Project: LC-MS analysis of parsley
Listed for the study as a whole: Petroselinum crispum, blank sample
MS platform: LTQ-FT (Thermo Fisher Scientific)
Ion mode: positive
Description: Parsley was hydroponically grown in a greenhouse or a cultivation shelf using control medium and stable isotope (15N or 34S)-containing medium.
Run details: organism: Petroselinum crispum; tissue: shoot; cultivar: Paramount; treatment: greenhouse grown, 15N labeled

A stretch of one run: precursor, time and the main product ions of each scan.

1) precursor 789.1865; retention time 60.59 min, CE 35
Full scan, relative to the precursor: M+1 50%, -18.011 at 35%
top (50-100%): 771.027 / 577.080 / 541.354 / 395.057
high (15-50%): 753.423 / 623.337 / 610.278 / 599.783 / 559.296 / 540.489 / 409.001 / 376.971 / 273.243 / 271.239 / 231.035
mid (4-15%): 739.466 / 733.875 / 703.103 / 687.365 / 640.285 / 629.227 / 546.506 / 519.225 / 500.171 / 472.960 / 351.150 / 323.279 / 255.048

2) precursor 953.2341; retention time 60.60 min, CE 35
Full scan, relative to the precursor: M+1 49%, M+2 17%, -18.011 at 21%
top (50-100%): 936.571 / 935.812 / 895.360 / 792.400 / 673.024
high (15-50%): 910.409 / 907.720 / 796.452 / 790.512 / 772.461 / 753.950 / 606.836 / 395.019

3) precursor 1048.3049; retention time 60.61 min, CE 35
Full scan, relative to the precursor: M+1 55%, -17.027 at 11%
top (50-100%): 885.192 / 785.659
high (15-50%): 812.545 / 763.376 / 755.456 / 741.324 / 723.618 / 720.483 / 684.537
mid (4-15%): 1003.659 / 511.442

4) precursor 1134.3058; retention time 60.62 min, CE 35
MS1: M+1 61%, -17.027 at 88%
top (50-100%): 1089.812 / 1015.781 / 971.492 / 953.565 / 693.508 / 478.301 / 395.290
high (15-50%): 1116.825 / 1115.333 / 1003.128 / 970.592 / 917.231 / 895.713 / 847.060 / 823.244 / 788.797 / 677.597 / 583.522 / 382.170

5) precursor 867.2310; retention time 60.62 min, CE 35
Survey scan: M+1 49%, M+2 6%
top (50-100%): 848.895 / 733.541 / 658.502
high (15-50%): 715.337 / 691.525 / 657.581 / 653.591 / 547.370 / 523.550 / 518.790 / 517.423 / 483.109 / 475.091 / 451.094 / 301.076 / 270.992
mid (4-15%): 809.404 / 777.204 / 687.382 / 595.651 / 583.357 / 573.354 / 441.137 / 394.803

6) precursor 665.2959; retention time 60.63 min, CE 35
top (50-100%): 633.094 / 535.197
high (15-50%): 647.271 / 589.359 / 541.091
mid (4-15%): 615.203 / 534.494 / 517.281 / 511.417 / 509.101 / 499.098 / 458.942 / 387.231 / 305.161

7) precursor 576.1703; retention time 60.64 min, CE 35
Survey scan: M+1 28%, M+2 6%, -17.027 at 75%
top (50-100%): 395.066
high (15-50%): 558.234
mid (4-15%): 559.303 / 557.424 / 541.410 / 540.383 / 522.867 / 495.045 / 486.166 / 403.189 / 352.721 / 336.281 / 271.189

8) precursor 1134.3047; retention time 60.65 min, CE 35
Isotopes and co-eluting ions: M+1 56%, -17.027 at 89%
top (50-100%): 1004.842 / 972.502 / 841.480 / 787.017 / 773.729 / 560.333 / 395.103
high (15-50%): 1115.369 / 953.201 / 886.262 / 842.591 / 770.508 / 686.230 / 667.248 / 341.419

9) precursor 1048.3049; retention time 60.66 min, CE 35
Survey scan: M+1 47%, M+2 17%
top (50-100%): 1030.322 / 1029.392 / 1016.289 / 967.783 / 885.269 / 867.127 / 633.251 / 311.273
high (15-50%): 929.436 / 831.265

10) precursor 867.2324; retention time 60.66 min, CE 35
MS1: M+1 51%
top (50-100%): 849.030 / 823.374 / 519.233
high (15-50%): 849.775 / 835.132 / 807.493 / 805.520 / 768.281 / 733.532 / 705.397 / 703.247 / 687.342 / 673.146 / 669.462 / 635.055 / 619.240 / 612.571 / 555.037 / 553.153 / 523.437 / 304.926
mid (4-15%): 731.392 / 681.197 / 659.469 / 627.434 / 574.261 / 472.852 / 455.362

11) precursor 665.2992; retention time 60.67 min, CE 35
top (50-100%): 633.336 / 535.243
high (15-50%): 647.227 / 589.347 / 541.138
mid (4-15%): 632.562 / 615.179 / 534.637 / 517.338 / 511.081 / 499.045 / 459.115 / 413.308 / 387.191 / 331.122 / 327.100 / 305.215 / 271.156

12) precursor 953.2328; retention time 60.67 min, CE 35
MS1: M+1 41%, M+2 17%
top (50-100%): 936.089 / 831.574 / 824.309 / 728.560 / 669.333
high (15-50%): 910.201 / 804.487 / 771.807 / 687.976 / 643.331 / 608.094 / 542.257 / 533.551 / 513.029 / 475.692 / 396.033 / 307.075
mid (4-15%): 865.572

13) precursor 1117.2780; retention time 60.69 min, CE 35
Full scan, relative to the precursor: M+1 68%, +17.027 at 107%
top (50-100%): 985.734 / 965.028 / 705.680
high (15-50%): 1061.995 / 950.784 / 788.163 / 707.027 / 697.622 / 671.946 / 585.111 / 583.436

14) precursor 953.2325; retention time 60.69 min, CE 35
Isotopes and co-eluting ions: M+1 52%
top (50-100%): 909.280 / 789.008 / 394.929
high (15-50%): 935.377 / 908.442 / 791.490 / 777.521 / 773.505 / 705.605 / 687.065 / 643.064 / 640.972 / 637.276 / 452.110 / 435.175 / 409.430 / 359.319 / 357.226
mid (4-15%): 917.614 / 899.119 / 631.161 / 606.964 / 507.103 / 497.102 / 481.244 / 273.202

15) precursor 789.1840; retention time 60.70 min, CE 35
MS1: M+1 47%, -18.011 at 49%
top (50-100%): 577.128 / 395.186
high (15-50%): 771.047 / 767.350 / 753.268 / 745.184 / 742.167 / 713.911 / 661.822 / 648.966 / 607.108 / 541.007 / 303.116 / 287.263 / 271.218 / 230.977
mid (4-15%): 757.795 / 757.074 / 703.250 / 559.206 / 552.271 / 531.274 / 527.355 / 455.143 / 431.067 / 425.128 / 405.160 / 255.157

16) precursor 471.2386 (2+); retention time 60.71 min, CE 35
top (50-100%): 453.307 / 390.234 / 389.633
high (15-50%): 779.441 / 778.559 / 545.194 / 462.116 / 435.323 / 264.234 / 263.541
mid (4-15%): 441.223 / 419.965 / 417.441 / 396.977 / 393.347 / 391.697 / 379.186 / 341.168 / 339.346 / 325.147 / 283.200 / 255.081 / 253.142 / 235.154 / 225.970 / 217.856 / 217.149 / 209.154

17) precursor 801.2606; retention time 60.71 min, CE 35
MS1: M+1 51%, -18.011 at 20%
top (50-100%): 301.145
high (15-50%): 783.228
mid (4-15%): 669.190 / 651.203 / 403.348 / 286.114

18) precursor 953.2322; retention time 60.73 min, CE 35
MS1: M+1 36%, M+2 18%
top (50-100%): 909.339 / 395.005 / 355.403
high (15-50%): 935.181 / 921.276 / 916.874 / 871.221 / 862.566 / 849.015 / 824.142 / 801.760 / 771.162 / 765.299 / 747.339 / 743.084 / 685.381 / 631.265 / 610.321 / 474.933 / 467.367 / 377.271
mid (4-15%): 777.397 / 760.051 / 708.747 / 445.267 / 349.183 / 315.147 / 293.323

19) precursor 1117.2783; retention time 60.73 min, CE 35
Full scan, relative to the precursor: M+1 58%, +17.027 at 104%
top (50-100%): 1057.445 / 617.324
high (15-50%): 1098.982 / 1076.568 / 1009.378 / 994.950 / 979.840 / 955.092 / 812.612 / 771.733 / 599.370 / 401.242
mid (4-15%): 1003.009 / 985.000

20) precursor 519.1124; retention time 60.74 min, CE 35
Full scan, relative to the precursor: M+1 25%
top (50-100%): 271.013
high (15-50%): 433.064
mid (4-15%): 475.158

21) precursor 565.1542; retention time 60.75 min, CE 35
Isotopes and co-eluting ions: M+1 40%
top (50-100%): 433.009 / 271.079
high (15-50%): 483.268
mid (4-15%): 547.259 / 484.227 / 403.065

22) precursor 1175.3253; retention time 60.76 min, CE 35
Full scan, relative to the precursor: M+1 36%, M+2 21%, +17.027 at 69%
top (50-100%): 1157.248 / 1121.400 / 1089.349 / 920.787 / 907.258 / 780.950 / 631.148
high (15-50%): 1045.376 / 1011.515

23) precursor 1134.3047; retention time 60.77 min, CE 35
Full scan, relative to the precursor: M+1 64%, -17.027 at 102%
top (50-100%): 773.139
high (15-50%): 1118.620 / 1111.262 / 1023.102 / 981.583 / 917.029 / 857.217 / 713.432 / 659.890 / 608.168 / 412.999 / 410.313
mid (4-15%): 684.732

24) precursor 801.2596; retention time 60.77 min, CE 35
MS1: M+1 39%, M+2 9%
top (50-100%): 302.086 / 301.121
high (15-50%): 783.932 / 286.109
mid (4-15%): 770.224 / 758.296 / 658.183 / 257.995

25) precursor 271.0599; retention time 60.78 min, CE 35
top (50-100%): 253.268 / 202.951
high (15-50%): 242.860 / 240.232 / 229.223 / 152.965
mid (4-15%): 239.249 / 235.173 / 234.111 / 230.174 / 227.197 / 225.917 / 225.064 / 215.138 / 211.079 / 207.047 / 200.977 / 197.172 / 187.123 / 171.019 / 163.143 / 153.851 / 146.941 / 145.160 / 126.875 / 123.042 / 121.020 / 94.971

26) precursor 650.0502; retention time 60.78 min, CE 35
top (50-100%): 617.215
high (15-50%): 618.175
mid (4-15%): 631.160 / 525.145

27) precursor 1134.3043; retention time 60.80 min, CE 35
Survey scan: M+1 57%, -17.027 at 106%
top (50-100%): 1117.557 / 1106.216 / 1102.683 / 1044.877 / 987.335 / 972.421 / 935.382 / 824.108 / 788.211
high (15-50%): 1116.264 / 1091.506 / 1090.547 / 1047.309 / 842.338 / 841.110 / 772.441

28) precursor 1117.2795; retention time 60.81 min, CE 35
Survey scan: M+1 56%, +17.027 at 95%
top (50-100%): 1084.638 / 861.040 / 847.372 / 617.582
high (15-50%): 641.564

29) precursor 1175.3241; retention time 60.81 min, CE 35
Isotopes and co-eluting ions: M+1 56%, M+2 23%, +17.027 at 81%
top (50-100%): 1008.889 / 993.235 / 538.231
high (15-50%): 1113.687 / 1082.466 / 888.417 / 847.097 / 437.476 / 422.927

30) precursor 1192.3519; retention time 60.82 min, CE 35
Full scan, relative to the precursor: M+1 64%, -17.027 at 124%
top (50-100%): 1094.482
high (15-50%): 1173.823 / 1162.172 / 1148.809 / 1148.085 / 1028.104 / 827.928

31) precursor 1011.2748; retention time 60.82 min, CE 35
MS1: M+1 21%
top (50-100%): 923.265 / 800.931
high (15-50%): 992.762 / 975.656 / 967.392 / 849.784 / 848.449 / 818.386 / 798.463 / 762.841 / 707.373 / 701.413 / 674.212 / 535.188 / 519.100 / 453.283 / 395.162 / 353.770 / 282.944
mid (4-15%): 993.567 / 924.683 / 815.339 / 633.263 / 616.771

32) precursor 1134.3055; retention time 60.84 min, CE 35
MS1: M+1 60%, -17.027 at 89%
top (50-100%): 1037.994 / 923.508
high (15-50%): 1084.481 / 1073.234 / 1004.010 / 971.105 / 957.277 / 719.682 / 599.160
mid (4-15%): 1098.385

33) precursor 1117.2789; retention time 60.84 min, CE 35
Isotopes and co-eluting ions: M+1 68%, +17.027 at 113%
top (50-100%): 1100.105
high (15-50%): 1056.466 / 1044.502 / 973.909 / 822.462 / 724.455 / 445.321

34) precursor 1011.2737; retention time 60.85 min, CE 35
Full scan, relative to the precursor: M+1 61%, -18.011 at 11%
top (50-100%): 963.506 / 807.129 / 452.999 / 395.051
high (15-50%): 996.455 / 993.106 / 974.983 / 946.076 / 944.843 / 937.351 / 859.482 / 847.276 / 831.302 / 830.501 / 679.713 / 619.331 / 522.612 / 521.004 / 519.195 / 491.074

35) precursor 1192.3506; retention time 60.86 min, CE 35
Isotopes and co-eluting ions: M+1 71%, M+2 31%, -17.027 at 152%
top (50-100%): 1114.456 / 984.950 / 921.421
high (15-50%): 1146.260 / 1029.393 / 878.419

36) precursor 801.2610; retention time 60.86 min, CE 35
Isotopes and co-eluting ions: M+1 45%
top (50-100%): 302.180 / 301.042
high (15-50%): 783.968
mid (4-15%): 652.247 / 463.412 / 287.129 / 285.981

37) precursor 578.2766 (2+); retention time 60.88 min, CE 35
top (50-100%): 497.118
mid (4-15%): 993.554 / 992.686

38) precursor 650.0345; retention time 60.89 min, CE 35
top (50-100%): 617.206
high (15-50%): 618.369 / 605.127
mid (4-15%): 632.112 / 631.185 / 606.109 / 525.293

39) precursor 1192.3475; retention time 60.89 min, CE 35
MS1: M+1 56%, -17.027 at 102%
top (50-100%): 1175.409 / 1149.253 / 1105.453
high (15-50%): 1104.708 / 985.063 / 915.474 / 897.337 / 837.527 / 627.577

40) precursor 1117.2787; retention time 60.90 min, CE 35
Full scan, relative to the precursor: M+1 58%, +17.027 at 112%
top (50-100%): 1101.586 / 957.139 / 955.131 / 939.230 / 849.326 / 583.045
high (15-50%): 1033.417 / 1027.187 / 851.277 / 807.683

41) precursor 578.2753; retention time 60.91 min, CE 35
top (50-100%): 497.224
high (15-50%): 496.509
mid (4-15%): 498.002

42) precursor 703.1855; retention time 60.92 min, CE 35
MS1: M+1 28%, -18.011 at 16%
top (50-100%): 491.193
high (15-50%): 687.273 / 685.433 / 669.786 / 659.380 / 656.362 / 499.324 / 455.028 / 395.161
mid (4-15%): 673.044 / 671.229 / 641.575 / 589.251 / 584.908 / 578.899 / 545.598 / 541.307 / 519.319 / 484.761 / 483.155 / 473.248 / 437.254 / 419.273 / 409.190 / 399.218 / 387.054 / 342.697 / 252.819

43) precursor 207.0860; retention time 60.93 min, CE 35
top (50-100%): 189.056 / 151.090
high (15-50%): 176.045 / 146.962 / 144.937 / 133.060 / 128.846 / 88.977
mid (4-15%): 192.051 / 190.963 / 179.117 / 177.125 / 175.113 / 160.944 / 149.004 / 111.014 / 108.967 / 68.925

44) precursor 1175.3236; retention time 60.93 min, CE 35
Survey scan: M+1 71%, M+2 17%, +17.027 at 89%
top (50-100%): 1157.997 / 879.664

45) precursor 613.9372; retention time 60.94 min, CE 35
top (50-100%): 595.201
high (15-50%): 596.477 / 577.618 / 552.044
mid (4-15%): 570.472 / 569.410 / 559.984 / 555.398 / 533.518 / 523.956 / 522.962 / 518.455 / 509.413 / 481.459 / 467.380 / 441.234 / 437.246 / 435.301 / 429.314 / 425.307 / 423.471 / 414.802 / 388.358 / 360.368 / 355.417 / 277.235 / 271.233 / 209.168

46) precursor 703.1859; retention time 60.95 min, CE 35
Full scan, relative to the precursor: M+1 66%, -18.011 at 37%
top (50-100%): 688.201 / 685.272 / 684.628 / 491.009
high (15-50%): 657.615 / 578.979 / 575.401 / 573.122 / 541.202 / 540.269 / 535.403 / 521.122 / 517.876 / 486.194 / 455.199 / 453.406 / 436.991 / 420.954 / 419.051 / 417.114 / 394.984 / 341.285 / 284.316 / 213.095
mid (4-15%): 675.458 / 667.479 / 459.084 / 265.159

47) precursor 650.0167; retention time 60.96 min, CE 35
top (50-100%): 617.275
high (15-50%): 631.148 / 618.295 / 605.237 / 524.992
mid (4-15%): 632.155 / 606.248 / 599.500 / 588.442 / 587.272 / 561.490 / 493.359 / 479.173 / 305.127 / 271.223

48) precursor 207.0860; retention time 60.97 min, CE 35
top (50-100%): 188.986 / 151.072
high (15-50%): 179.092 / 176.037 / 146.927 / 145.000 / 133.116 / 128.913 / 89.024
mid (4-15%): 192.151 / 177.066 / 165.037 / 163.083 / 160.992 / 110.902 / 108.937 / 83.024 / 68.910

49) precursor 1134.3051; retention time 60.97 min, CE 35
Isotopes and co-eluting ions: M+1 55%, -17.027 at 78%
top (50-100%): 1093.227 / 1092.117
high (15-50%): 956.435 / 881.638

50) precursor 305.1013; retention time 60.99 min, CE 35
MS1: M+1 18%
top (50-100%): 202.980

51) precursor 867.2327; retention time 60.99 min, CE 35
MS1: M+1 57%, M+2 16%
top (50-100%): 850.395 / 808.284 / 748.196
high (15-50%): 836.046 / 829.765 / 827.552 / 736.029 / 707.476 / 692.232 / 635.096 / 580.374 / 550.269 / 519.039 / 495.295 / 491.051 / 339.378 / 301.176 / 285.906 / 272.035
mid (4-15%): 852.068 / 733.659 / 706.549 / 504.106
